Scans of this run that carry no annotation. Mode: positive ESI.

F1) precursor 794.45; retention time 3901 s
m/z: 184.070; 313.137; 355.246; 368.413; 467.368; 493.285; 495.453; 521.414; 523.406; 549.487; 577.633; 605.633; 607.680; 609.714; 614.716; 653.576; 677.341; 734.651; 736.688; 737.633; 738.658; 750.690; 751.643; 759.679; 762.838; 775.801; 776.752; 777.743
Abundance: 26; 19; 12; 25; 15; 11; 43; 34; 9; 25; 21; 9; 9; 10; 26; 35; 10; 13; 12; 37; 44; 10; 12; 18; 16; 61; 100; 21

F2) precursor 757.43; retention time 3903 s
m/z: 281.105; 340.770; 341.988; 343.061; 344.098; 361.240; 364.442; 379.390; 380.469; 381.397; 382.355; 383.456; 419.753; 503.369; 505.394; 669.790; 697.762; 699.778; 701.622; 711.864; 713.953; 720.461; 721.694; 727.638; 738.771; 739.750; 740.417; 741.024
Abundance: 14; 11; 19; 7; 5; 6; 6; 29; 48; 100; 19; 10; 4; 9; 5; 8; 14; 8; 4; 6; 4; 5; 9; 6; 35; 73; 69; 6

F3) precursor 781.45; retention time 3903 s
m/z: 104.027; 109.100; 111.912; 184.072; 227.064; 228.277; 237.113; 312.324; 531.180; 543.262; 628.545; 640.603
Abundance: 27; 59; 30; 100; 34; 26; 28; 26; 30; 31; 29; 49

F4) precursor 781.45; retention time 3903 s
m/z: 389.429; 392.337; 393.423; 453.509; 479.518; 481.521; 482.521; 496.855; 507.518; 605.731; 606.691; 639.712; 640.725; 656.732; 669.711; 706.898; 720.697; 721.796; 722.774; 723.782; 724.710; 725.649; 745.796; 746.828; 749.784; 762.848; 763.804; 764.530
Abundance: 6; 8; 5; 3; 9; 7; 7; 4; 4; 5; 5; 68; 100; 4; 5; 5; 6; 11; 4; 5; 10; 13; 7; 6; 4; 35; 58; 30

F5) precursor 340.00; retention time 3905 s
m/z: 91.008; 104.016; 105.024; 118.991; 121.019; 124.022; 130.991; 168.987; 196.982; 216.989; 218.984; 230.020; 263.010; 276.042; 309.993; 340.003
Abundance: 1; 2; 1; 1; 2; 1; 20; 1; 7; 2; 4; 2; 2; 30; 1; 100

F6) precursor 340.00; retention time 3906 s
m/z: 104.089; 124.152; 125.001; 146.994; 169.063; 197.124; 219.016; 247.259; 263.075; 276.123; 280.286; 322.378
Abundance: 16; 3; 2; 2; 3; 3; 18; 4; 21; 100; 4; 14

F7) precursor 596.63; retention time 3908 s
m/z: 300.352; 328.399; 356.433; 577.691; 578.687; 579.664
Abundance: 41; 57; 51; 42; 100; 33

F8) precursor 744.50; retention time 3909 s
m/z: 109.062; 180.149; 184.072; 189.899; 202.117; 271.051; 317.145; 330.094; 337.245; 342.150; 603.536; 672.866; 726.726
Abundance: 8; 10; 100; 9; 9; 10; 9; 11; 9; 9; 23; 9; 33

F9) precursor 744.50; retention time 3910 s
m/z: 184.166; 461.497; 473.451; 474.493; 476.494; 478.458; 490.440; 492.451; 516.623; 602.761; 603.672; 604.615; 644.828; 656.698; 665.859; 670.365; 684.766; 686.912; 688.796; 698.887; 708.957; 709.764; 712.644; 714.664; 716.903; 725.854; 726.840; 727.832
Abundance: 2; 5; 4; 2; 6; 3; 2; 2; 2; 3; 25; 3; 2; 3; 2; 2; 15; 8; 3; 3; 15; 4; 8; 4; 2; 19; 100; 13

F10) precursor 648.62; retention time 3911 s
m/z: 151.115; 165.181; 179.076; 282.333; 300.326; 308.364; 352.437; 380.414; 392.451; 420.394; 462.474; 504.574; 588.528; 589.619; 590.793; 592.431; 602.779; 604.779; 612.671; 613.664; 616.612; 620.794; 630.693; 631.663
Abundance: 3; 3; 3; 2; 5; 3; 2; 3; 3; 3; 2; 2; 5; 2; 3; 6; 6; 4; 11; 2; 7; 3; 100; 13

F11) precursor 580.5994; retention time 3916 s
m/z: 123.113; 167.166; 284.354; 285.269; 313.344; 314.309; 423.441; 527.532; 534.556; 545.535; 546.530; 561.730; 562.629; 563.554
Abundance: 3; 5; 2; 2; 7; 3; 2; 11; 4; 100; 2; 3; 14; 33

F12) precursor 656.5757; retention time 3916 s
m/z: 262.304; 411.365; 439.426; 440.141; 467.408; 495.440; 638.649
Abundance: 3; 22; 100; 2; 23; 3; 10

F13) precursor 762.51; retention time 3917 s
m/z: 184.038; 281.145; 282.034; 283.031; 284.119; 285.044; 342.975; 356.093; 431.078; 432.164; 433.165; 504.151; 505.176; 506.145; 507.161; 508.282; 577.617; 621.583; 688.713; 701.752; 702.679; 704.651; 717.780; 726.941; 727.742; 743.793; 744.818; 745.750
Abundance: 81; 24; 23; 38; 13; 8; 8; 8; 23; 15; 16; 16; 33; 34; 49; 9; 63; 9; 9; 10; 22; 8; 9; 11; 62; 30; 100; 57

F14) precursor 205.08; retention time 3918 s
m/z: 130.138; 149.131; 163.968; 177.093; 198.878
Abundance: 64; 100; 82; 68; 84

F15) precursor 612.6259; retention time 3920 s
m/z: 141.153; 151.113; 155.130; 163.170; 191.185; 262.213; 264.241; 288.226; 355.234; 356.215; 357.064; 368.421; 505.603; 507.380; 524.643; 529.731; 540.474; 547.609; 554.542; 555.659; 556.696; 559.516; 576.605; 577.631; 593.674; 594.605; 595.568; 612.618
Abundance: 2; 2; 2; 2; 2; 78; 7; 2; 3; 3; 5; 7; 3; 2; 3; 2; 4; 5; 7; 5; 2; 2; 2; 4; 3; 27; 12; 100

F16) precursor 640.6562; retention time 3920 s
m/z: 267.292; 296.359; 312.353; 352.426; 355.431; 366.421; 368.437; 384.421; 398.441; 410.492; 412.484; 422.482; 440.475; 441.085; 454.509; 468.523; 594.697; 604.686; 606.748; 622.704; 623.453
Abundance: 3; 6; 4; 13; 2; 4; 9; 63; 6; 7; 6; 4; 100; 3; 12; 3; 2; 5; 10; 84; 3

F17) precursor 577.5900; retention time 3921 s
m/z: 95.085; 97.100; 99.080; 107.085; 109.101; 111.080; 111.116; 121.101; 123.116; 125.095; 125.132; 129.091; 135.116; 137.132; 139.111; 149.132; 151.147; 157.121; 163.147; 165.163; 177.163; 191.178; 237.221; 265.251; 521.446; 541.571; 559.580; 577.599
Abundance: 20; 16; 5; 7; 28; 6; 15; 12; 31; 7; 9; 9; 8; 21; 7; 13; 12; 5; 10; 7; 5; 5; 4; 5; 9; 5; 14; 100

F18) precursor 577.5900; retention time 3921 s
m/z: 123.108; 151.138; 163.193; 181.190; 191.162; 268.336; 309.332; 310.362; 324.323; 338.365; 366.355; 381.373; 394.419; 408.448; 451.527; 501.560; 503.671; 517.544; 519.561; 520.563; 521.572; 531.698; 535.575; 541.616; 545.644; 558.742; 559.622; 560.617
Abundance: 4; 3; 2; 2; 3; 2; 2; 2; 2; 2; 2; 2; 3; 2; 2; 3; 2; 3; 5; 4; 8; 2; 4; 18; 3; 16; 100; 5

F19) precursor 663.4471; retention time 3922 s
m/z: 551.347; 607.423; 645.689
Abundance: 14; 100; 6

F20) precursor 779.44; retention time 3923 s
m/z: 339.961; 371.045; 372.043; 373.037; 387.348; 405.375; 496.003; 510.052; 524.244; 538.112; 552.209; 566.141; 580.220; 594.199; 608.212; 622.250; 636.190; 650.318; 654.653; 664.457; 678.311; 692.326; 706.252; 744.681; 760.745; 762.340
Abundance: 14; 18; 8; 5; 2; 12; 2; 3; 3; 3; 4; 5; 4; 5; 6; 5; 6; 5; 3; 4; 4; 2; 3; 6; 8; 100

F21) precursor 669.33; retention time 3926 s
m/z: 228.231; 242.247; 256.262; 311.293; 324.361; 325.365; 327.349; 352.391; 464.518; 478.535; 482.491; 492.547; 496.507; 497.510; 506.567; 510.522; 511.524; 524.537; 525.540; 538.553; 539.555; 552.569; 553.572; 566.584; 567.586; 580.600; 650.688; 651.686
Abundance: 19; 14; 18; 20; 99; 18; 24; 20; 15; 14; 17; 20; 65; 19; 15; 70; 19; 87; 27; 100; 28; 91; 25; 77; 27; 33; 68; 39

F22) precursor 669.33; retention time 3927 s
m/z: 295.294; 311.387; 324.376; 327.365; 340.026; 478.573; 482.544; 496.519; 506.591; 510.549; 511.657; 520.610; 524.586; 525.565; 538.587; 539.599; 552.610; 553.590; 566.718; 567.617; 580.623; 581.651; 613.598; 632.681; 633.688; 650.729; 651.699; 652.327
Abundance: 13; 3; 15; 3; 6; 3; 3; 9; 4; 11; 5; 3; 11; 5; 15; 6; 14; 6; 9; 7; 6; 3; 11; 5; 5; 100; 66; 17

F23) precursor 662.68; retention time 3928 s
m/z: 308.287; 324.339; 392.456; 405.296; 406.380; 407.427; 434.480; 461.371; 462.421; 463.334; 490.441; 517.617; 518.435; 530.503; 551.394; 562.683; 602.690; 603.605; 604.622; 606.607; 607.398; 616.591; 626.679; 627.669; 630.688; 632.754; 644.665; 645.652
Abundance: 3; 3; 3; 3; 7; 2; 7; 3; 7; 3; 3; 3; 10; 3; 10; 3; 8; 3; 4; 6; 72; 5; 7; 3; 7; 2; 100; 14

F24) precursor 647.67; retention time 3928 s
m/z: 137.099; 139.119; 151.104; 165.203; 193.190; 308.385; 309.353; 323.358; 377.352; 435.459; 463.503; 477.554; 503.512; 505.557; 519.585; 573.644; 585.526; 587.609; 589.577; 591.476; 601.773; 603.668; 611.633; 615.762; 617.724; 629.638; 630.631; 647.679
Abundance: 2; 2; 9; 4; 7; 2; 3; 2; 2; 2; 2; 4; 2; 3; 3; 3; 3; 7; 4; 15; 4; 5; 13; 4; 2; 79; 12; 100

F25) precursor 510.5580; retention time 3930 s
m/z: 296.369; 314.364; 492.656; 493.654
Abundance: 26; 36; 100; 62

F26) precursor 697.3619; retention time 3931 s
m/z: 277.202; 305.338; 311.312; 323.365; 339.970; 355.210; 356.387; 357.395; 409.245; 413.404; 427.282; 429.418; 543.483; 571.545; 585.631; 599.661; 636.832; 637.751; 639.686; 640.552; 641.573; 651.770; 661.768; 668.698; 669.730; 678.690; 679.722; 680.383
Abundance: 4; 15; 14; 91; 24; 18; 54; 19; 3; 5; 12; 8; 5; 3; 8; 5; 4; 4; 12; 42; 67; 4; 4; 5; 4; 44; 100; 71

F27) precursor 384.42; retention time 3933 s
m/z: 254.317; 255.301; 272.326; 328.176; 339.400; 366.391
Abundance: 74; 59; 100; 5; 7; 7

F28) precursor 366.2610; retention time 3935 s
m/z: 81.112; 95.111; 125.166; 148.877; 165.178; 194.197; 205.135; 212.198; 240.297; 254.264; 255.143; 277.279; 281.224; 282.311; 295.180; 303.201; 307.322; 309.239; 311.253; 320.374; 322.375; 323.349; 324.397; 331.386; 337.862; 339.123; 348.338; 349.422
Abundance: 10; 9; 7; 7; 6; 8; 5; 18; 16; 11; 8; 6; 6; 8; 8; 7; 15; 10; 31; 14; 15; 8; 24; 15; 6; 28; 100; 67

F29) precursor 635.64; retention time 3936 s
m/z: 165.191; 281.328; 309.370; 323.316; 341.353; 351.378; 352.329; 366.347; 369.364; 379.363; 505.578; 523.382; 561.602; 575.731; 576.626; 577.626; 578.510; 579.547; 589.695; 590.717; 591.669; 599.635; 600.651; 601.689; 603.697; 607.674; 617.622; 618.626
Abundance: 2; 4; 2; 3; 2; 2; 5; 3; 4; 3; 2; 2; 5; 5; 2; 5; 3; 30; 3; 2; 2; 13; 3; 4; 4; 4; 100; 42

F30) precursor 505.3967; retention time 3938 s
m/z: 123.093; 151.132; 153.201; 165.150; 179.116; 193.241; 221.211; 235.246; 267.292; 295.306; 306.241; 307.323; 308.994; 319.310; 334.289; 351.399; 361.362; 365.422; 393.441; 407.422; 417.484; 421.261; 449.452; 459.512; 476.546; 486.799; 487.523; 488.560
Abundance: 15; 10; 4; 8; 7; 10; 6; 6; 5; 4; 12; 7; 8; 6; 4; 7; 8; 8; 5; 4; 4; 5; 6; 11; 4; 14; 100; 14

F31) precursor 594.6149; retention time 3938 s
m/z: 98.096; 112.112; 239.236; 252.267; 266.283; 267.267; 280.299; 284.294; 294.314; 295.299; 298.309; 308.330; 310.309; 312.325; 322.345; 323.331; 324.325; 326.340; 340.356; 576.605; 594.613
Abundance: 3; 3; 3; 2; 2; 6; 6; 8; 5; 6; 7; 3; 3; 20; 3; 3; 3; 4; 10; 70; 100

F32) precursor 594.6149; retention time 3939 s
m/z: 267.264; 280.303; 284.312; 294.294; 295.238; 298.273; 310.326; 312.359; 323.305; 326.354; 328.335; 340.342; 559.606; 576.615; 577.555
Abundance: 4; 2; 5; 4; 5; 10; 5; 14; 3; 8; 3; 9; 5; 100; 25

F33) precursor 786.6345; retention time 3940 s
m/z: 95.085; 97.101; 107.085; 109.101; 111.116; 121.101; 123.116; 124.999; 135.116; 137.132; 149.132; 151.148; 184.073; 239.236; 257.247; 266.283; 294.314; 313.272; 321.314; 339.288; 364.259; 367.319; 376.392; 392.291; 394.401; 395.350; 423.381; 474.369
Abundance: 19; 11; 2; 14; 4; 6; 9; 4; 6; 3; 4; 2; 69; 3; 10; 3; 20; 100; 4; 3; 2; 4; 25; 11; 2; 69; 12; 17

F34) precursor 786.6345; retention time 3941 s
m/z: 184.094; 313.273; 364.291; 392.301; 395.356; 420.352; 423.429; 439.427; 448.342; 474.382; 475.055; 645.609; 726.776; 768.019; 768.762
Abundance: 3; 11; 11; 62; 19; 4; 4; 2; 4; 100; 3; 3; 2; 4; 26

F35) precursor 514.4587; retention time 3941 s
m/z: 147.080; 148.075; 190.122; 324.361; 356.388; 470.434; 514.459
Abundance: 31; 4; 44; 9; 4; 81; 100

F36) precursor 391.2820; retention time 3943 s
m/z: 113.100; 149.016; 167.009; 261.137; 279.142; 299.296; 373.370
Abundance: 29; 100; 20; 12; 97; 3; 7

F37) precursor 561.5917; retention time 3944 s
m/z: 123.115; 137.106; 141.163; 151.187; 165.159; 193.197; 207.263; 235.240; 267.320; 281.139; 291.287; 295.311; 309.298; 351.408; 365.435; 379.401; 407.397; 421.429; 449.491; 459.509; 477.541; 491.659; 505.517; 519.616; 525.608; 542.745; 543.636; 544.711
Abundance: 6; 7; 3; 6; 8; 5; 3; 2; 2; 3; 2; 3; 4; 4; 3; 3; 3; 4; 3; 2; 6; 2; 5; 7; 8; 7; 100; 9

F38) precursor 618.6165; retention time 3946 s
m/z: 264.321; 282.353; 582.680; 588.677; 599.928; 600.700; 601.441
Abundance: 58; 5; 2; 14; 11; 100; 3

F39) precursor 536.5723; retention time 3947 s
m/z: 268.331; 270.312; 281.036; 284.262; 338.328; 340.346; 352.406; 438.448; 478.523; 500.570; 501.580; 502.998; 518.529; 519.330
Abundance: 13; 11; 10; 14; 8; 7; 8; 62; 8; 8; 12; 17; 100; 60

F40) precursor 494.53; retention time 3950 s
m/z: 439.378; 476.499
Abundance: 98; 100

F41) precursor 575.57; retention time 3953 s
m/z: 197.180; 225.168; 239.213; 253.311; 267.246; 281.334; 295.243; 309.293; 323.301; 337.378; 351.353; 365.405; 379.383; 393.445; 407.426; 421.431; 435.503; 449.504; 463.540; 491.591; 517.566; 519.536; 529.576; 539.582; 543.540; 556.747; 557.604; 558.536
Abundance: 6; 5; 6; 7; 6; 7; 7; 9; 10; 6; 9; 10; 7; 9; 9; 6; 6; 8; 7; 7; 10; 9; 6; 10; 5; 13; 100; 9

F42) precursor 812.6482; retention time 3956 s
m/z: 339.281; 390.278; 392.310; 418.295; 420.340; 421.417; 423.417; 446.359; 474.395; 500.392; 502.419; 627.649; 671.631; 793.945; 794.774
Abundance: 13; 12; 15; 4; 2; 6; 4; 3; 100; 8; 3; 4; 6; 5; 22

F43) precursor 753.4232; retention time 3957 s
m/z: 339.954; 361.362; 378.322; 379.369; 622.668; 696.642; 697.596; 735.142; 736.245
Abundance: 22; 34; 3; 100; 2; 2; 7; 15; 46

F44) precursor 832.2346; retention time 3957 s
m/z: 147.065; 149.044; 167.055; 184.073; 185.076; 207.032; 221.083; 225.042; 239.094; 266.998; 281.050; 285.008; 295.102; 299.060; 326.964; 341.016; 344.975; 355.069; 359.027; 400.983; 415.035; 418.993; 429.086; 460.950
Abundance: 13; 32; 4; 18; 2; 7; 53; 19; 14; 15; 54; 23; 2; 34; 8; 29; 9; 100; 19; 14; 24; 4; 5; 2

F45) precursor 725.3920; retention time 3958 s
m/z: 333.331; 340.039; 350.780; 351.407; 364.344; 539.532; 594.744; 627.657; 666.714; 667.693; 668.709; 669.659; 690.770; 695.797; 697.758; 706.820; 707.757; 708.450; 709.729
Abundance: 26; 25; 8; 100; 3; 2; 3; 3; 3; 6; 7; 16; 2; 4; 8; 16; 58; 61; 2

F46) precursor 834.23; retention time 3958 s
m/z: 147.065; 149.044; 221.083; 222.084; 223.079; 225.042; 239.094; 266.998; 281.050; 282.050; 283.047; 285.008; 299.060; 300.061; 301.057; 341.016; 342.016; 343.014; 355.068; 356.069; 357.066; 359.027; 361.025; 415.035; 416.035; 417.033; 429.086; 431.085
Abundance: 12; 31; 56; 13; 12; 14; 16; 8; 46; 18; 18; 11; 28; 10; 12; 20; 10; 11; 100; 51; 70; 12; 8; 19; 12; 21; 7; 9

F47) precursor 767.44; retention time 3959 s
m/z: 340.080; 365.411; 375.410; 393.385; 394.017; 693.633; 709.794; 710.642; 711.728; 732.753; 748.920; 749.879; 750.565
Abundance: 19; 7; 39; 100; 2; 3; 3; 4; 17; 3; 9; 37; 26

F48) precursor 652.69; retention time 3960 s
m/z: 589.610; 616.730; 634.724; 635.695
Abundance: 5; 9; 100; 35

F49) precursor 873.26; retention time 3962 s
m/z: 184.076; 547.559; 549.644; 589.787; 599.719; 602.723; 604.613; 613.202; 617.594; 687.771; 688.722; 699.801; 729.713; 744.956; 774.723; 785.939; 799.762; 809.936; 812.991; 813.857; 814.936; 826.012; 837.413; 838.238; 841.983; 854.972; 855.995; 856.959
Abundance: 7; 7; 10; 12; 9; 7; 7; 7; 9; 30; 38; 10; 13; 9; 8; 16; 16; 7; 17; 30; 13; 7; 14; 9; 7; 100; 72; 8

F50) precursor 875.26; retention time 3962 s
m/z: 313.785; 518.849; 541.325; 549.501; 564.911; 593.577; 629.698; 686.023; 689.744; 690.752; 703.934; 729.958; 743.940; 756.935; 785.956; 786.961; 788.885; 812.531; 814.844; 815.877; 816.921; 828.918; 829.946; 832.873; 844.203; 847.751; 856.868; 857.932
Abundance: 9; 13; 12; 11; 9; 13; 12; 9; 10; 25; 10; 14; 10; 20; 15; 19; 19; 18; 16; 43; 15; 12; 11; 9; 21; 12; 100; 84

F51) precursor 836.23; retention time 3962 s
m/z: 147.065; 149.044; 151.041; 221.083; 222.084; 223.080; 225.042; 239.094; 268.995; 281.050; 282.050; 283.047; 285.008; 287.006; 299.060; 300.061; 301.057; 341.015; 342.017; 343.013; 355.069; 356.069; 357.066; 358.066; 359.062; 361.025; 402.980; 417.033
Abundance: 18; 48; 13; 52; 24; 31; 18; 14; 12; 37; 21; 41; 17; 15; 25; 18; 24; 13; 14; 26; 62; 52; 100; 42; 24; 19; 11; 21

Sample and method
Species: Homo sapiens
Acquired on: LTQ Orbitrap Velos
Method: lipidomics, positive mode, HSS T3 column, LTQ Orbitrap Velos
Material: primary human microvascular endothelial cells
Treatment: icMERS-CoV infection
Time: 48 h
Extract: MPLEx chloroform phase (lipids)
Data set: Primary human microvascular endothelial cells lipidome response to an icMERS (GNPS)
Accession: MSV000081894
